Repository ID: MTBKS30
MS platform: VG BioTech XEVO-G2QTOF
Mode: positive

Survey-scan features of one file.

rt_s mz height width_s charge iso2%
287 169.086 4.3e3 9 1 -
287 471.272 2.0e3 7 - -
287 1151.547 1.9e3 5 - -
287 723.358 1.4e3 8 - -
287 569.246 1.3e3 6 - -
289 721.334 1.3e3 12 1 -
289 459.309 1.2e3 8 - -
290 624.285 1.3e4 6 1 13
290 606.274 1.1e4 7 - -
290 439.195 3.2e3 10 - -
291 787.305 2.7e3 5 1 -
293 459.223 1.8e4 7 1 5
293 592.295 1.5e4 6 - -
293 211.169 6.3e3 5 1 -
293 610.306 3.9e3 11 1 -
293 193.159 3.3e3 6 - -
293 594.300 1.9e3 10 - -
293 504.278 1.5e3 5 - -
293 588.263 1.2e3 12 - -
293 175.148 1.2e3 5 - -
294 135.117 9.3e2 6 - -
296 585.238 9.3e2 7 - -
297 365.142 1.6e3 7 1 -
299 624.285 7.1e4 4 1 15
299 438.195 2.6e4 4 1 -
299 810.349 2.1e4 8 1 -
299 606.275 1.9e4 4 1 -
299 535.236 2.6e3 11 - -
299 327.231 1.3e3 9 - -
299 345.243 1.1e3 8 - -
301 753.328 3.6e4 7 1 17
301 169.086 4.5e3 8 - -
301 735.319 1.1e3 9 1 -
302 567.231 2.1e3 9 1 -
302 607.292 8.8e2 11 - -
302 607.266 8.6e2 10 - -
305 533.222 5.2e3 9 1 9
305 592.292 2.5e3 6 - -
305 459.311 2.1e3 10 1 -
305 551.231 1.7e3 12 - -
306 739.346 2.8e3 6 1 -
306 1052.565 8.9e2 4 2 -
307 737.331 1.7e3 11 1 -
307 574.284 8.9e2 7 - -
308 1020.561 1.2e3 5 - -
308 1020.306 1.1e3 5 2 -
309 441.300 3.3e3 20 - -
309 423.289 2.9e3 5 1 -
309 425.302 1.0e3 4 - -
309 365.141 8.9e2 4 - -
309 439.285 2.3e3 5 1 -
309 457.295 1.5e3 6 - -
310 314.138 6.8e3 5 - -
312 1023.786 8.6e3 6 - -
312 1023.538 6.6e3 6 2 -
312 572.268 5.9e3 5 1 -
312 1023.285 2.6e3 6 - -
312 1364.048 2.0e3 5 3 -
312 549.218 1.5e3 5 - -
312 567.231 1.1e3 5 - -
314 1104.599 8.2e3 4 - -
314 1104.848 7.9e3 4 - -
314 1105.099 4.1e3 4 - -
315 608.289 1.2e5 9 - -
315 422.199 5.3e4 7 1 -
315 590.279 4.4e4 7 1 11
315 610.292 1.4e4 10 - -
315 301.179 4.4e3 6 - -
315 122.027 3.6e3 7 - -
315 265.158 8.8e2 8 - -
317 794.353 9.0e3 6 1 -
317 221.189 1.9e3 14 - -
317 283.169 1.8e3 12 - -
317 1072.337 1.3e3 6 - -
317 451.247 1.2e3 12 1 -
317 1104.339 1.1e3 11 - -
321 421.268 8.6e2 8 - -
322 737.331 4.7e4 5 1 15
322 719.320 3.4e3 6 - -
322 551.241 2.7e3 9 1 -
322 203.179 1.8e3 10 - -
324 547.199 2.0e4 9 1 4
324 529.188 1.6e3 12 - -
324 469.249 1.2e3 27 - -
324 1050.456 8.9e2 12 - -
325 441.299 2.7e4 8 - -
325 707.364 1.6e4 8 1 -
325 1367.606 1.5e4 8 - -
325 423.289 8.3e3 8 - -
325 565.210 6.2e3 19 1 11
325 449.232 3.6e3 19 - -
325 1350.601 3.2e3 6 - -
325 431.221 1.8e3 14 1 -
325 1067.462 1.5e3 16 - -
325 405.277 1.4e3 6 - -
325 407.257 1.4e3 11 1 -
325 299.166 1.0e3 18 - -
328 583.221 4.4e4 14 1 11
328 1201.452 4.2e4 14 1 34
328 169.085 4.1e4 15 1 -
328 503.263 1.7e4 14 1 -
328 485.252 1.5e4 14 1 7
328 1121.496 1.2e4 12 1 26
328 1103.485 7.3e3 12 1 26
328 1085.473 6.0e3 15 1 23
328 449.230 4.5e3 15 1 -
328 1165.431 3.9e3 11 1 -
328 1183.441 3.8e3 15 1 29
328 468.242 2.2e3 18 - -
328 397.130 2.1e3 14 - -
328 1023.527 1.1e3 8 - -
328 1152.467 1.0e3 8 2 -
328 1192.460 8.6e2 11 2 -
328 1124.500 8.6e2 16 - -
330 125.096 5.7e3 15 1 -
330 574.283 3.2e3 6 1 -
330 1201.951 1.3e3 16 - -
330 443.313 1.3e3 11 - -
332 439.283 6.4e3 7 1 -
332 123.080 4.7e3 15 1 -
332 705.344 3.5e3 11 - -
332 1365.588 1.6e3 7 - -
332 566.212 1.4e3 16 - -
336 625.255 1.3e3 16 1 -
338 595.239 3.7e3 7 - -
339 453.263 3.2e3 6 1 -
339 203.179 1.9e3 16 1 -
339 221.189 1.1e3 10 - -
341 721.337 9.7e3 5 1 -
341 407.295 1.0e3 6 - -
343 485.253 1.6e4 5 1 -
343 299.163 1.8e3 10 - -
343 425.302 1.3e3 12 - -
344 441.299 2.9e4 7 1 -
344 423.289 1.2e4 8 1 -
344 767.384 9.2e3 7 - -
344 707.363 8.4e3 7 1 11
344 405.278 4.0e3 9 1 -
344 501.323 1.2e3 7 - -
344 703.325 1.0e3 8 - -
347 301.216 1.6e3 6 - -
347 217.195 1.1e3 7 - -
347 249.185 9.0e2 11 - -
350 531.205 1.7e4 7 1 12
350 549.216 5.8e3 8 1 -
350 1053.486 5.8e3 9 1 22
350 451.247 4.7e3 10 1 -
350 1035.479 3.4e3 8 - -
350 1133.444 3.3e3 10 - -
350 433.237 3.1e3 7 1 -
350 415.226 2.1e3 6 1 -
350 439.284 1.4e3 11 - -
350 1018.474 1.3e3 6 - -
350 705.347 1.1e3 7 - -
352 567.227 5.2e4 11 1 10
352 1169.465 3.5e4 10 1 33
352 169.086 3.5e4 11 1 -
352 1089.508 1.2e4 8 1 26
352 1071.499 7.7e3 10 1 33
352 469.258 7.0e3 13 1 7
352 125.096 5.5e3 11 - -
352 1151.453 5.3e3 9 1 32
352 487.269 4.3e3 11 1 -
352 123.080 4.2e3 11 1 -
352 381.136 2.7e3 11 1 -
352 301.181 1.0e3 7 - -
352 735.307 8.9e2 9 - -
355 283.169 2.4e3 10 1 -
359 600.297 5.2e3 4 1 12
359 530.309 8.7e2 6 - -
360 441.301 1.4e3 5 - -
361 1087.492 1.0e3 4 - -
362 485.253 2.2e4 6 1 -
362 1005.522 2.0e4 5 1 21
362 299.165 6.0e3 6 1 -
362 281.154 4.0e3 6 - -
362 449.232 3.0e3 6 - -
362 548.323 2.2e3 4 - -
362 541.219 2.0e3 7 - -
362 467.242 1.9e3 6 1 -
362 520.290 1.9e3 6 - -
362 170.089 1.6e3 6 - -
364 211.132 5.1e3 5 1 -
364 193.122 1.9e3 4 - -
364 151.113 8.6e2 6 - -
367 203.179 1.3e3 14 - -
368 283.169 1.6e3 5 - -
369 201.164 1.2e3 6 1 -
370 451.248 1.6e3 4 - -
371 567.226 4.9e3 5 1 -
371 549.216 3.5e3 5 1 -
371 171.102 2.0e3 5 1 -
371 569.238 1.7e3 4 - -
371 443.316 1.2e3 6 - -
371 689.343 8.9e2 5 1 -
372 425.304 1.2e3 5 - -
372 549.268 1.1e3 6 - -
374 301.217 1.3e3 6 1 -
374 549.273 1.1e3 5 - -
375 449.233 8.5e2 8 - -
